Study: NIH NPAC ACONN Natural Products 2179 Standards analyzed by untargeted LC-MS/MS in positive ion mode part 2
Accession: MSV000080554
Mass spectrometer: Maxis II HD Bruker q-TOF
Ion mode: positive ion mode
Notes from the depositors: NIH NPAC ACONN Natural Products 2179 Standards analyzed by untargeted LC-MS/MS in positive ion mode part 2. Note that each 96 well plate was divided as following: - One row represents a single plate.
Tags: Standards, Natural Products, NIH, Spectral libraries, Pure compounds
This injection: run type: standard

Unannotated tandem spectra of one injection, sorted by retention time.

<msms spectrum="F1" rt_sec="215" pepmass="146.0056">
<peaks>
<ion mz="90.949" abundance="100"/>
<ion mz="95.008" abundance="86"/>
<ion mz="108.957" abundance="79"/>
<ion mz="95.999" abundance="54"/>
<ion mz="134.920" abundance="48"/>
<ion mz="88.970" abundance="46"/>
<ion mz="72.931" abundance="36"/>
<ion mz="86.006" abundance="31"/>
<ion mz="97.006" abundance="28"/>
<ion mz="85.995" abundance="28"/>
<ion mz="135.924" abundance="25"/>
<ion mz="116.919" abundance="25"/>
<ion mz="118.901" abundance="25"/>
<ion mz="124.939" abundance="23"/>
</peaks>
</msms>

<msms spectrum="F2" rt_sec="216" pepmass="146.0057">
<peaks>
<ion mz="95.999" abundance="100"/>
<ion mz="116.009" abundance="70"/>
<ion mz="90.947" abundance="62"/>
<ion mz="104.012" abundance="39"/>
<ion mz="116.978" abundance="36"/>
<ion mz="100.943" abundance="33"/>
<ion mz="86.992" abundance="32"/>
<ion mz="95.011" abundance="29"/>
<ion mz="136.913" abundance="28"/>
<ion mz="86.006" abundance="28"/>
<ion mz="76.999" abundance="24"/>
<ion mz="108.959" abundance="23"/>
<ion mz="135.929" abundance="20"/>
<ion mz="91.946" abundance="17"/>
</peaks>
</msms>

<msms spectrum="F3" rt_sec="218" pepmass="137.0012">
<peaks>
<ion mz="95.009" abundance="100"/>
<ion mz="95.998" abundance="79"/>
<ion mz="86.992" abundance="75"/>
<ion mz="104.014" abundance="60"/>
<ion mz="86.003" abundance="58"/>
<ion mz="77.988" abundance="36"/>
<ion mz="97.006" abundance="15"/>
<ion mz="107.995" abundance="11"/>
<ion mz="116.005" abundance="11"/>
<ion mz="105.006" abundance="10"/>
<ion mz="88.000" abundance="10"/>
<ion mz="100.991" abundance="7"/>
<ion mz="78.015" abundance="6"/>
<ion mz="89.095" abundance="5"/>
</peaks>
</msms>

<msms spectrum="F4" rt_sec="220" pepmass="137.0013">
<peaks>
<ion mz="86.993" abundance="100"/>
<ion mz="96.000" abundance="99"/>
<ion mz="95.012" abundance="41"/>
<ion mz="104.016" abundance="33"/>
<ion mz="125.010" abundance="19"/>
<ion mz="97.000" abundance="19"/>
<ion mz="87.997" abundance="18"/>
<ion mz="85.999" abundance="16"/>
<ion mz="86.958" abundance="11"/>
<ion mz="87.926" abundance="11"/>
<ion mz="118.990" abundance="9"/>
<ion mz="109.985" abundance="9"/>
<ion mz="104.040" abundance="8"/>
<ion mz="102.951" abundance="8"/>
</peaks>
</msms>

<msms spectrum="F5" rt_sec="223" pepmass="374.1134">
<peaks>
<ion mz="283.092" abundance="100"/>
<ion mz="207.065" abundance="94"/>
<ion mz="343.158" abundance="67"/>
<ion mz="344.110" abundance="63"/>
<ion mz="149.060" abundance="59"/>
<ion mz="152.992" abundance="48"/>
<ion mz="177.054" abundance="39"/>
<ion mz="257.098" abundance="37"/>
<ion mz="185.009" abundance="31"/>
<ion mz="287.043" abundance="27"/>
<ion mz="249.077" abundance="24"/>
<ion mz="228.082" abundance="22"/>
<ion mz="179.004" abundance="20"/>
<ion mz="266.102" abundance="20"/>
</peaks>
</msms>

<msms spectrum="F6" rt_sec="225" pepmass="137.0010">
<peaks>
<ion mz="95.009" abundance="100"/>
<ion mz="95.998" abundance="90"/>
<ion mz="86.992" abundance="64"/>
<ion mz="104.014" abundance="59"/>
<ion mz="77.988" abundance="49"/>
<ion mz="86.003" abundance="33"/>
<ion mz="116.006" abundance="26"/>
<ion mz="76.995" abundance="21"/>
<ion mz="97.001" abundance="18"/>
<ion mz="79.993" abundance="12"/>
<ion mz="125.002" abundance="10"/>
<ion mz="126.969" abundance="9"/>
<ion mz="92.985" abundance="9"/>
<ion mz="103.999" abundance="8"/>
</peaks>
</msms>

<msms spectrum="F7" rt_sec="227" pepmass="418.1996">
<peaks>
<ion mz="296.092" abundance="100"/>
<ion mz="135.044" abundance="62"/>
<ion mz="310.108" abundance="54"/>
<ion mz="306.114" abundance="46"/>
<ion mz="268.096" abundance="42"/>
<ion mz="362.139" abundance="40"/>
<ion mz="418.203" abundance="35"/>
<ion mz="390.205" abundance="29"/>
<ion mz="240.103" abundance="29"/>
<ion mz="148.039" abundance="26"/>
<ion mz="160.040" abundance="21"/>
<ion mz="212.069" abundance="20"/>
<ion mz="254.083" abundance="18"/>
<ion mz="226.085" abundance="18"/>
</peaks>
</msms>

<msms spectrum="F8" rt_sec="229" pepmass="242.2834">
<peaks>
<ion mz="242.284" abundance="100"/>
<ion mz="84.959" abundance="12"/>
<ion mz="172.060" abundance="11"/>
<ion mz="128.016" abundance="11"/>
<ion mz="139.058" abundance="10"/>
<ion mz="182.992" abundance="9"/>
<ion mz="71.084" abundance="9"/>
<ion mz="214.095" abundance="7"/>
<ion mz="184.076" abundance="5"/>
</peaks>
</msms>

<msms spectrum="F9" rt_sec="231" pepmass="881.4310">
<peaks>
<ion mz="432.218" abundance="100"/>
<ion mz="433.221" abundance="23"/>
<ion mz="310.108" abundance="21"/>
<ion mz="364.155" abundance="13"/>
<ion mz="348.125" abundance="6"/>
<ion mz="338.139" abundance="4"/>
<ion mz="311.110" abundance="4"/>
<ion mz="334.107" abundance="4"/>
<ion mz="352.156" abundance="3"/>
<ion mz="362.138" abundance="3"/>
<ion mz="350.140" abundance="3"/>
<ion mz="322.106" abundance="3"/>
<ion mz="365.159" abundance="2"/>
<ion mz="298.107" abundance="2"/>
</peaks>
</msms>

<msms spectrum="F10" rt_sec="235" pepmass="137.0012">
<peaks>
<ion mz="86.992" abundance="100"/>
<ion mz="95.998" abundance="92"/>
<ion mz="95.006" abundance="85"/>
<ion mz="77.987" abundance="46"/>
<ion mz="104.015" abundance="42"/>
<ion mz="76.998" abundance="37"/>
<ion mz="86.002" abundance="27"/>
<ion mz="116.997" abundance="17"/>
<ion mz="87.928" abundance="14"/>
<ion mz="97.004" abundance="14"/>
<ion mz="99.003" abundance="10"/>
<ion mz="116.004" abundance="10"/>
<ion mz="79.020" abundance="7"/>
<ion mz="118.994" abundance="7"/>
</peaks>
</msms>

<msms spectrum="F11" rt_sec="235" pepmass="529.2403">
<peaks>
<ion mz="432.211" abundance="100"/>
<ion mz="433.221" abundance="61"/>
<ion mz="95.050" abundance="49"/>
<ion mz="511.247" abundance="46"/>
<ion mz="332.128" abundance="34"/>
<ion mz="310.105" abundance="26"/>
<ion mz="401.196" abundance="21"/>
<ion mz="318.116" abundance="21"/>
<ion mz="304.136" abundance="20"/>
<ion mz="306.118" abundance="20"/>
<ion mz="512.226" abundance="19"/>
<ion mz="287.091" abundance="17"/>
<ion mz="320.131" abundance="17"/>
<ion mz="325.176" abundance="17"/>
</peaks>
</msms>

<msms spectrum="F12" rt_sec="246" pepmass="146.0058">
<peaks>
<ion mz="86.994" abundance="100"/>
<ion mz="95.007" abundance="87"/>
<ion mz="77.986" abundance="60"/>
<ion mz="71.929" abundance="38"/>
<ion mz="79.983" abundance="38"/>
<ion mz="104.014" abundance="35"/>
<ion mz="125.012" abundance="34"/>
<ion mz="87.994" abundance="31"/>
<ion mz="107.002" abundance="29"/>
<ion mz="90.947" abundance="27"/>
<ion mz="95.997" abundance="27"/>
<ion mz="116.005" abundance="26"/>
<ion mz="137.062" abundance="24"/>
<ion mz="84.886" abundance="24"/>
</peaks>
</msms>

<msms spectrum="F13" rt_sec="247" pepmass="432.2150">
<peaks>
<ion mz="432.219" abundance="100"/>
<ion mz="310.109" abundance="31"/>
<ion mz="334.110" abundance="29"/>
<ion mz="364.152" abundance="11"/>
<ion mz="295.081" abundance="11"/>
<ion mz="264.062" abundance="10"/>
<ion mz="376.158" abundance="9"/>
<ion mz="107.086" abundance="9"/>
<ion mz="348.134" abundance="8"/>
<ion mz="347.116" abundance="8"/>
<ion mz="345.134" abundance="8"/>
<ion mz="344.126" abundance="8"/>
<ion mz="362.144" abundance="8"/>
<ion mz="352.155" abundance="7"/>
</peaks>
</msms>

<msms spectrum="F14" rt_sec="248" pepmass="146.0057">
<peaks>
<ion mz="95.008" abundance="100"/>
<ion mz="95.999" abundance="83"/>
<ion mz="86.991" abundance="64"/>
<ion mz="104.012" abundance="47"/>
<ion mz="115.988" abundance="42"/>
<ion mz="87.985" abundance="15"/>
<ion mz="77.989" abundance="14"/>
<ion mz="95.980" abundance="12"/>
<ion mz="72.932" abundance="11"/>
<ion mz="90.949" abundance="8"/>
<ion mz="125.903" abundance="8"/>
<ion mz="134.923" abundance="7"/>
<ion mz="96.044" abundance="7"/>
<ion mz="118.948" abundance="6"/>
</peaks>
</msms>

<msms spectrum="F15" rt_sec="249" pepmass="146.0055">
<peaks>
<ion mz="95.008" abundance="100"/>
<ion mz="104.017" abundance="45"/>
<ion mz="95.998" abundance="44"/>
<ion mz="86.992" abundance="17"/>
<ion mz="125.010" abundance="14"/>
<ion mz="76.985" abundance="13"/>
<ion mz="122.973" abundance="13"/>
<ion mz="88.962" abundance="12"/>
<ion mz="86.000" abundance="12"/>
<ion mz="117.973" abundance="10"/>
<ion mz="134.921" abundance="9"/>
<ion mz="135.920" abundance="7"/>
<ion mz="106.922" abundance="7"/>
</peaks>
</msms>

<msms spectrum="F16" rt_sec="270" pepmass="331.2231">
<peaks>
<ion mz="331.223" abundance="100"/>
<ion mz="105.032" abundance="18"/>
<ion mz="149.058" abundance="16"/>
<ion mz="91.052" abundance="11"/>
<ion mz="122.944" abundance="10"/>
<ion mz="190.924" abundance="8"/>
<ion mz="236.900" abundance="8"/>
<ion mz="240.909" abundance="8"/>
<ion mz="238.006" abundance="7"/>
<ion mz="187.885" abundance="7"/>
<ion mz="258.864" abundance="7"/>
<ion mz="240.066" abundance="6"/>
<ion mz="218.957" abundance="6"/>
<ion mz="241.870" abundance="5"/>
</peaks>
</msms>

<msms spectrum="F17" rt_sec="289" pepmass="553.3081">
<peaks>
<ion mz="363.173" abundance="100"/>
<ion mz="251.046" abundance="91"/>
<ion mz="419.233" abundance="67"/>
<ion mz="307.110" abundance="52"/>
<ion mz="475.297" abundance="38"/>
<ion mz="420.236" abundance="15"/>
<ion mz="364.176" abundance="13"/>
<ion mz="308.115" abundance="9"/>
<ion mz="252.050" abundance="9"/>
<ion mz="476.294" abundance="6"/>
<ion mz="285.013" abundance="5"/>
<ion mz="79.021" abundance="5"/>
<ion mz="225.047" abundance="4"/>
<ion mz="175.016" abundance="4"/>
</peaks>
</msms>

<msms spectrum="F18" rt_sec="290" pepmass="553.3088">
<peaks>
<ion mz="363.172" abundance="100"/>
<ion mz="251.047" abundance="63"/>
<ion mz="307.108" abundance="54"/>
<ion mz="419.236" abundance="51"/>
<ion mz="475.301" abundance="31"/>
<ion mz="364.173" abundance="13"/>
<ion mz="252.047" abundance="7"/>
<ion mz="308.109" abundance="6"/>
<ion mz="420.241" abundance="6"/>
<ion mz="363.131" abundance="5"/>
<ion mz="225.043" abundance="5"/>
<ion mz="175.015" abundance="4"/>
<ion mz="371.109" abundance="4"/>
<ion mz="250.995" abundance="4"/>
</peaks>
</msms>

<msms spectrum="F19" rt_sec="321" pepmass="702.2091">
<peaks>
<ion mz="299.061" abundance="100"/>
<ion mz="355.070" abundance="92"/>
<ion mz="225.043" abundance="71"/>
<ion mz="371.102" abundance="68"/>
<ion mz="285.009" abundance="53"/>
<ion mz="223.064" abundance="49"/>
<ion mz="359.028" abundance="43"/>
<ion mz="429.089" abundance="33"/>
<ion mz="167.056" abundance="31"/>
<ion mz="356.074" abundance="23"/>
<ion mz="73.046" abundance="23"/>
<ion mz="297.082" abundance="21"/>
<ion mz="91.056" abundance="20"/>
<ion mz="300.062" abundance="20"/>
</peaks>
</msms>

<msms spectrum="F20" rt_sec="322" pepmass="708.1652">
<peaks>
<ion mz="708.172" abundance="100"/>
<ion mz="433.094" abundance="3"/>
<ion mz="365.135" abundance="2"/>
<ion mz="357.063" abundance="2"/>
<ion mz="236.153" abundance="2"/>
<ion mz="359.065" abundance="1"/>
<ion mz="284.815" abundance="1"/>
<ion mz="432.094" abundance="1"/>
<ion mz="75.042" abundance="1"/>
<ion mz="360.759" abundance="1"/>
<ion mz="242.171" abundance="1"/>
<ion mz="223.065" abundance="1"/>
<ion mz="287.024" abundance="1"/>
<ion mz="202.925" abundance="1"/>
</peaks>
</msms>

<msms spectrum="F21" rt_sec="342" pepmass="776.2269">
<peaks>
<ion mz="299.060" abundance="100"/>
<ion mz="355.069" abundance="69"/>
<ion mz="285.008" abundance="51"/>
<ion mz="225.042" abundance="51"/>
<ion mz="371.101" abundance="45"/>
<ion mz="359.029" abundance="40"/>
<ion mz="91.057" abundance="31"/>
<ion mz="167.054" abundance="28"/>
<ion mz="223.060" abundance="24"/>
<ion mz="300.061" abundance="20"/>
<ion mz="445.121" abundance="19"/>
<ion mz="73.044" abundance="19"/>
<ion mz="297.082" abundance="17"/>
<ion mz="429.090" abundance="17"/>
</peaks>
</msms>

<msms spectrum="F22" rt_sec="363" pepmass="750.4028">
<peaks>
<ion mz="709.383" abundance="100"/>
<ion mz="711.384" abundance="31"/>
<ion mz="710.384" abundance="30"/>
<ion mz="693.347" abundance="15"/>
<ion mz="694.354" abundance="4"/>
<ion mz="709.302" abundance="3"/>
<ion mz="387.214" abundance="3"/>
<ion mz="333.067" abundance="3"/>
<ion mz="147.114" abundance="2"/>
<ion mz="331.147" abundance="2"/>
</peaks>
</msms>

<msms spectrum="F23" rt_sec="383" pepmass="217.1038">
<peaks>
<ion mz="217.104" abundance="100"/>
<ion mz="150.906" abundance="14"/>
<ion mz="171.914" abundance="10"/>
<ion mz="80.947" abundance="10"/>
<ion mz="153.935" abundance="9"/>
<ion mz="156.862" abundance="9"/>
<ion mz="176.946" abundance="8"/>
<ion mz="122.969" abundance="8"/>
<ion mz="126.972" abundance="8"/>
<ion mz="150.976" abundance="7"/>
<ion mz="151.942" abundance="6"/>
</peaks>
</msms>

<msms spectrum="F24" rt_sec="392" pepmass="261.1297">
<peaks>
<ion mz="261.131" abundance="100"/>
<ion mz="156.959" abundance="15"/>
<ion mz="184.945" abundance="12"/>
<ion mz="175.999" abundance="11"/>
<ion mz="170.992" abundance="9"/>
<ion mz="107.047" abundance="8"/>
<ion mz="194.012" abundance="6"/>
<ion mz="173.986" abundance="6"/>
<ion mz="92.949" abundance="6"/>
<ion mz="152.982" abundance="6"/>
<ion mz="172.977" abundance="5"/>
<ion mz="164.946" abundance="5"/>
<ion mz="162.950" abundance="5"/>
<ion mz="214.946" abundance="5"/>
</peaks>
</msms>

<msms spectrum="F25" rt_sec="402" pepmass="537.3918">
<peaks>
<ion mz="537.398" abundance="100"/>
<ion mz="282.281" abundance="11"/>
<ion mz="299.306" abundance="3"/>
<ion mz="90.973" abundance="2"/>
<ion mz="283.282" abundance="2"/>
<ion mz="522.817" abundance="2"/>
<ion mz="135.006" abundance="2"/>
<ion mz="219.877" abundance="1"/>
<ion mz="284.322" abundance="1"/>
<ion mz="162.996" abundance="1"/>
<ion mz="490.811" abundance="1"/>
<ion mz="256.303" abundance="1"/>
<ion mz="281.287" abundance="1"/>
<ion mz="479.007" abundance="1"/>
</peaks>
</msms>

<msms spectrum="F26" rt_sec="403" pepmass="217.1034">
<peaks>
<ion mz="217.105" abundance="100"/>
<ion mz="80.948" abundance="16"/>
<ion mz="116.911" abundance="12"/>
<ion mz="186.088" abundance="6"/>
<ion mz="132.912" abundance="6"/>
<ion mz="82.944" abundance="6"/>
<ion mz="126.929" abundance="5"/>
<ion mz="153.936" abundance="5"/>
<ion mz="79.019" abundance="4"/>
<ion mz="186.930" abundance="4"/>
</peaks>
</msms>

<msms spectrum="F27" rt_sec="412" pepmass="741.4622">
<peaks>
<ion mz="663.455" abundance="100"/>
<ion mz="495.266" abundance="83"/>
<ion mz="607.394" abundance="58"/>
<ion mz="551.329" abundance="47"/>
<ion mz="439.203" abundance="45"/>
<ion mz="383.141" abundance="37"/>
<ion mz="664.461" abundance="27"/>
<ion mz="496.270" abundance="22"/>
<ion mz="608.397" abundance="19"/>
<ion mz="327.078" abundance="14"/>
<ion mz="440.206" abundance="13"/>
<ion mz="552.329" abundance="11"/>
<ion mz="384.142" abundance="8"/>
<ion mz="251.047" abundance="6"/>
</peaks>
</msms>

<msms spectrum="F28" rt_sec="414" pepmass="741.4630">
<peaks>
<ion mz="495.267" abundance="100"/>
<ion mz="663.454" abundance="90"/>
<ion mz="439.203" abundance="75"/>
<ion mz="551.328" abundance="64"/>
<ion mz="607.391" abundance="63"/>
<ion mz="383.140" abundance="43"/>
<ion mz="664.458" abundance="33"/>
<ion mz="608.396" abundance="25"/>
<ion mz="496.272" abundance="25"/>
<ion mz="327.075" abundance="20"/>
<ion mz="440.209" abundance="19"/>
<ion mz="552.331" abundance="15"/>
<ion mz="251.044" abundance="10"/>
<ion mz="384.147" abundance="9"/>
</peaks>
</msms>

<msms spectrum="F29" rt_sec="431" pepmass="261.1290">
<peaks>
<ion mz="261.128" abundance="100"/>
<ion mz="194.010" abundance="22"/>
<ion mz="156.962" abundance="13"/>
<ion mz="170.995" abundance="11"/>
<ion mz="164.965" abundance="11"/>
<ion mz="105.068" abundance="8"/>
<ion mz="133.062" abundance="7"/>
<ion mz="172.954" abundance="7"/>
<ion mz="238.861" abundance="6"/>
<ion mz="166.954" abundance="6"/>
<ion mz="115.059" abundance="6"/>
<ion mz="184.937" abundance="5"/>
<ion mz="103.895" abundance="5"/>
<ion mz="74.936" abundance="5"/>
</peaks>
</msms>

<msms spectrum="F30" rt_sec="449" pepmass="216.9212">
<peaks>
<ion mz="80.947" abundance="100"/>
<ion mz="90.976" abundance="63"/>
<ion mz="131.090" abundance="33"/>
<ion mz="76.931" abundance="27"/>
</peaks>
</msms>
